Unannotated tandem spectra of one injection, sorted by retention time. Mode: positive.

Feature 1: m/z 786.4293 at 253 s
m/z 86.0977: 4
m/z 87.0434: 4
m/z 135.0024: 9
m/z 177.0538: 100
m/z 178.0581: 7
m/z 221.0819: 6
m/z 226.9518: 3
m/z 251.0837: 4
m/z 626.3788: 4
m/z 784.3557: 4
m/z 784.4080: 4
m/z 786.4296: 46

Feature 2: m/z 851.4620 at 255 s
m/z 115.0867: 17
m/z 135.0013: 7
m/z 198.1235: 10
m/z 226.1189: 100
m/z 227.1231: 16
m/z 297.1541: 8
m/z 297.1911: 13
m/z 325.1559: 7
m/z 325.1878: 59
m/z 326.1873: 7
m/z 396.2238: 41
m/z 439.2313: 15
m/z 527.3182: 68
m/z 528.3271: 14
m/z 550.2592: 31
m/z 551.2678: 13
m/z 621.3299: 14
m/z 626.3826: 7
m/z 649.3295: 50
m/z 650.3345: 13
m/z 720.3616: 14
m/z 721.3696: 10

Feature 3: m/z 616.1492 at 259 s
m/z 137.0599: 25
m/z 165.0532: 49
m/z 207.0669: 31
m/z 208.0682: 26
m/z 251.0927: 47
m/z 252.0920: 20
m/z 305.0806: 36
m/z 325.1070: 24
m/z 331.9520: 19
m/z 334.1091: 25
m/z 337.1082: 72
m/z 357.1318: 79
m/z 358.1359: 84
m/z 359.1422: 20
m/z 393.9706: 27
m/z 455.9897: 32
m/z 475.9940: 37
m/z 477.9858: 41
m/z 540.0055: 100
m/z 558.0126: 34
m/z 613.2817: 29
m/z 614.2833: 21

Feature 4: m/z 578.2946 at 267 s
m/z 129.0571: 4
m/z 220.0725: 5
m/z 223.0987: 6
m/z 247.0582: 17
m/z 250.0859: 13
m/z 259.0576: 9
m/z 263.0931: 20
m/z 264.0616: 9
m/z 264.0955: 7
m/z 279.0887: 22
m/z 291.0861: 19
m/z 295.1190: 15
m/z 308.0911: 5
m/z 323.1137: 100
m/z 324.1178: 12
m/z 333.0925: 5
m/z 399.0861: 5
m/z 415.1331: 5
m/z 487.1577: 6
m/z 519.1698: 5
m/z 521.1445: 10
m/z 578.2963: 21

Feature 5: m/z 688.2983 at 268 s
m/z 150.0774: 12
m/z 177.0533: 42
m/z 184.0726: 8
m/z 192.1227: 19
m/z 210.1345: 10
m/z 255.1193: 5
m/z 256.1205: 62
m/z 261.0764: 6
m/z 269.1436: 9
m/z 298.1695: 24
m/z 299.1655: 8
m/z 316.1756: 13
m/z 429.1526: 5
m/z 582.2513: 39
m/z 583.2606: 28
m/z 584.2546: 6
m/z 622.0298: 10
m/z 626.2115: 5
m/z 685.3357: 5
m/z 688.2956: 100

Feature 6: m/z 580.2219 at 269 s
m/z 107.0483: 7
m/z 177.0555: 7
m/z 181.0509: 15
m/z 221.0809: 100
m/z 222.0854: 11
m/z 263.0812: 4
m/z 264.0990: 6
m/z 323.1135: 9
m/z 337.1525: 3
m/z 523.1992: 6
m/z 578.2612: 5
m/z 580.2166: 5

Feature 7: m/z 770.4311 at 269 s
m/z 145.0275: 2
m/z 177.0550: 75
m/z 178.0606: 6
m/z 768.4337: 3
m/z 770.4315: 100

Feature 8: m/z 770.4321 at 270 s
m/z 135.0034: 3
m/z 145.0285: 4
m/z 177.0546: 68
m/z 178.0581: 6
m/z 221.0790: 4
m/z 229.1441: 3
m/z 275.2059: 2
m/z 608.3806: 4
m/z 768.4145: 3
m/z 770.4313: 100

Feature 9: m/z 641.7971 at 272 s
m/z 107.0498: 4
m/z 188.0713: 4
m/z 198.1234: 5
m/z 226.1202: 15
m/z 251.0936: 5
m/z 294.1125: 4
m/z 316.1329: 5
m/z 333.0625: 100
m/z 334.0657: 15
m/z 335.0623: 4
m/z 421.1920: 3
m/z 536.2508: 5

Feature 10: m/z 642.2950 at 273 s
m/z 86.0974: 4
m/z 107.0485: 5
m/z 115.0859: 5
m/z 198.1225: 6
m/z 226.1226: 6
m/z 251.0911: 18
m/z 252.0949: 4
m/z 294.1117: 3
m/z 316.1276: 3
m/z 333.0632: 100
m/z 334.0659: 14
m/z 335.0679: 3
m/z 421.1879: 3
m/z 642.2911: 3

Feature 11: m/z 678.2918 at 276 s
m/z 137.0598: 7
m/z 145.0289: 10
m/z 161.0594: 6
m/z 177.0545: 100
m/z 178.0577: 15
m/z 197.0808: 10
m/z 207.0632: 9
m/z 219.0625: 10
m/z 221.0818: 16
m/z 251.0921: 32
m/z 277.1083: 9
m/z 315.1246: 11
m/z 316.1293: 6
m/z 379.1163: 12
m/z 397.1266: 7
m/z 399.1438: 10
m/z 425.1252: 12
m/z 427.1359: 6
m/z 529.1855: 6
m/z 557.1791: 11
m/z 619.2155: 12
m/z 678.2907: 70

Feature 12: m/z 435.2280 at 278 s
m/z 107.0484: 5
m/z 226.0881: 16
m/z 270.1136: 43
m/z 271.1192: 8
m/z 332.1288: 4
m/z 376.1551: 100
m/z 377.1584: 31
m/z 378.1596: 3

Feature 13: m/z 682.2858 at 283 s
m/z 147.0436: 7
m/z 175.0370: 4
m/z 177.0548: 6
m/z 179.0705: 12
m/z 207.0647: 34
m/z 208.0685: 4
m/z 221.0806: 100
m/z 222.0844: 14
m/z 403.1355: 5
m/z 521.1533: 4
m/z 623.2100: 14
m/z 624.2217: 4
m/z 682.2833: 14

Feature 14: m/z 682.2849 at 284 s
m/z 135.0018: 4
m/z 137.0581: 4
m/z 147.0422: 8
m/z 175.0378: 4
m/z 177.0532: 22
m/z 178.0575: 5
m/z 179.0726: 6
m/z 184.0760: 5
m/z 207.0655: 41
m/z 221.0813: 100
m/z 222.0833: 22
m/z 251.0893: 7
m/z 263.0916: 8
m/z 264.0959: 8
m/z 405.1756: 4
m/z 622.0285: 7
m/z 623.2021: 17
m/z 624.2192: 5
m/z 625.2260: 5
m/z 679.2870: 11
m/z 680.2954: 4
m/z 682.2897: 12

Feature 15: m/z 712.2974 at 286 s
m/z 129.1026: 5
m/z 135.0035: 8
m/z 147.0475: 7
m/z 175.0392: 6
m/z 179.0706: 13
m/z 207.0647: 33
m/z 220.0356: 4
m/z 251.0911: 100
m/z 252.0940: 17
m/z 253.1008: 3
m/z 391.2507: 5
m/z 403.1334: 5
m/z 653.2250: 5
m/z 712.2972: 16

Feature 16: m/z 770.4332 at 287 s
m/z 87.0438: 4
m/z 177.0547: 76
m/z 178.0582: 7
m/z 608.3769: 3
m/z 768.4140: 14
m/z 770.4318: 100

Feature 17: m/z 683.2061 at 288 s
m/z 221.0803: 4
m/z 521.1534: 100
m/z 522.1561: 36
m/z 523.1549: 9
m/z 683.2039: 21

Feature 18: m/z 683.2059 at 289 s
m/z 177.0553: 11
m/z 179.0698: 7
m/z 184.0702: 5
m/z 221.0808: 21
m/z 251.0911: 5
m/z 519.1077: 4
m/z 521.1546: 100
m/z 522.1542: 35
m/z 523.1619: 6
m/z 622.0259: 9
m/z 681.2768: 6
m/z 683.2036: 21

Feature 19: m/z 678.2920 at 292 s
m/z 137.0594: 6
m/z 145.0275: 13
m/z 161.0608: 9
m/z 177.0547: 100
m/z 178.0577: 11
m/z 197.0803: 16
m/z 219.0647: 13
m/z 251.0918: 8
m/z 275.0925: 7
m/z 277.1077: 14
m/z 283.0994: 9
m/z 315.1221: 18
m/z 344.1230: 6
m/z 379.1176: 9
m/z 383.1109: 8
m/z 397.1268: 7
m/z 425.1232: 11
m/z 427.1393: 12
m/z 529.1889: 8
m/z 557.1833: 10
m/z 619.2159: 7
m/z 678.2911: 51

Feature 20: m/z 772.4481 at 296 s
m/z 87.0442: 6
m/z 177.0544: 62
m/z 178.0571: 6
m/z 770.4324: 11
m/z 772.4468: 100

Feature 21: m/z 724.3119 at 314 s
m/z 70.0656: 7
m/z 107.0478: 10
m/z 135.0034: 7
m/z 147.0449: 21
m/z 165.0550: 19
m/z 191.0701: 83
m/z 192.0762: 11
m/z 207.0663: 9
m/z 251.0907: 25
m/z 259.0934: 7
m/z 287.0904: 17
m/z 357.1331: 100
m/z 358.1354: 20
m/z 485.2133: 6
m/z 622.0239: 5
m/z 724.3052: 35

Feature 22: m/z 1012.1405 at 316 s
m/z 135.0007: 4
m/z 391.1152: 100
m/z 392.1189: 22
m/z 393.1318: 8
m/z 644.0109: 47
m/z 645.0134: 14

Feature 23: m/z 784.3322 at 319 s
m/z 165.0534: 17
m/z 166.0580: 3
m/z 177.0548: 23
m/z 207.0670: 7
m/z 221.0810: 36
m/z 239.0689: 3
m/z 251.0910: 29
m/z 252.0934: 5
m/z 289.1106: 3
m/z 317.0995: 19
m/z 318.1005: 4
m/z 357.1347: 100
m/z 358.1367: 23
m/z 359.1503: 3
m/z 416.2126: 3
m/z 784.3318: 35

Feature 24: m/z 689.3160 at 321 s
m/z 135.0055: 5
m/z 184.0744: 8
m/z 527.2665: 30
m/z 528.2654: 10
m/z 540.0065: 4
m/z 622.0324: 6
m/z 689.3158: 100

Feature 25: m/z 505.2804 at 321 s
m/z 95.0861: 3
m/z 145.0280: 31
m/z 149.0594: 6
m/z 177.0537: 100
m/z 178.0569: 11

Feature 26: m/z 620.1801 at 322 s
m/z 251.0911: 4
m/z 269.9375: 4
m/z 289.9421: 7
m/z 290.9271: 5
m/z 329.9563: 4
m/z 331.9541: 12
m/z 351.9613: 8
m/z 353.9552: 6
m/z 373.9642: 5
m/z 393.9703: 25
m/z 395.9678: 4
m/z 413.9773: 14
m/z 415.9734: 13
m/z 455.9877: 21
m/z 457.9852: 6
m/z 475.9941: 23
m/z 477.9894: 37
m/z 478.9863: 5
m/z 540.0054: 100
m/z 541.0095: 10
m/z 558.0171: 33
m/z 559.0186: 4

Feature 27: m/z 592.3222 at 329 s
m/z 104.1072: 12
m/z 124.9994: 10
m/z 176.7907: 6
m/z 184.0736: 100
m/z 381.1327: 12
m/z 412.1784: 6
m/z 533.1786: 5
m/z 574.3069: 6
m/z 592.3203: 18

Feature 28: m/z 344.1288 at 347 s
m/z 98.9766: 3
m/z 183.1732: 6
m/z 194.0943: 5
m/z 204.0794: 7
m/z 207.0652: 5
m/z 208.0704: 4
m/z 222.0913: 78
m/z 223.0938: 11
m/z 230.9475: 4
m/z 232.0750: 40
m/z 233.0815: 5
m/z 234.0862: 4
m/z 240.2319: 100
m/z 241.2353: 29
m/z 250.0873: 35
m/z 251.0897: 4

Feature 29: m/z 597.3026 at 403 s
m/z 95.0858: 7
m/z 98.9824: 5
m/z 104.1056: 8
m/z 107.0869: 5
m/z 135.0820: 3
m/z 135.1178: 3
m/z 147.1152: 5
m/z 155.0102: 18
m/z 161.1348: 3
m/z 173.0192: 6
m/z 184.0735: 38
m/z 263.2379: 7
m/z 283.0207: 8
m/z 313.2786: 5
m/z 319.2559: 3
m/z 337.2733: 100
m/z 338.2759: 25
m/z 497.2022: 3
m/z 537.2568: 5
m/z 595.2908: 4

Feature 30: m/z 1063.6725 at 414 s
m/z 104.1069: 32
m/z 184.0735: 49
m/z 185.0766: 3
m/z 483.2481: 12
m/z 484.2526: 3
m/z 502.3310: 5
m/z 507.2512: 3
m/z 520.3403: 100
m/z 521.3436: 27
m/z 522.3445: 5
m/z 526.3325: 4
m/z 542.3226: 30
m/z 543.3266: 9
m/z 544.3400: 97
m/z 545.3439: 32
m/z 546.3475: 5
m/z 566.3214: 8
m/z 567.3259: 3
m/z 1061.6509: 5
m/z 1063.6732: 31

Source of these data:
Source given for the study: food metagenome
Acquired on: maXis
Study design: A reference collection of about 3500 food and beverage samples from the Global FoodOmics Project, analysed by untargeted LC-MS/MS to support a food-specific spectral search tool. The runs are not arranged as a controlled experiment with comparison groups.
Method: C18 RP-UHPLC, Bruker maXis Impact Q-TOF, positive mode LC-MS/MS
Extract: ethanol
Material: food and beverage
Data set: Global Foodomics dataset 3500
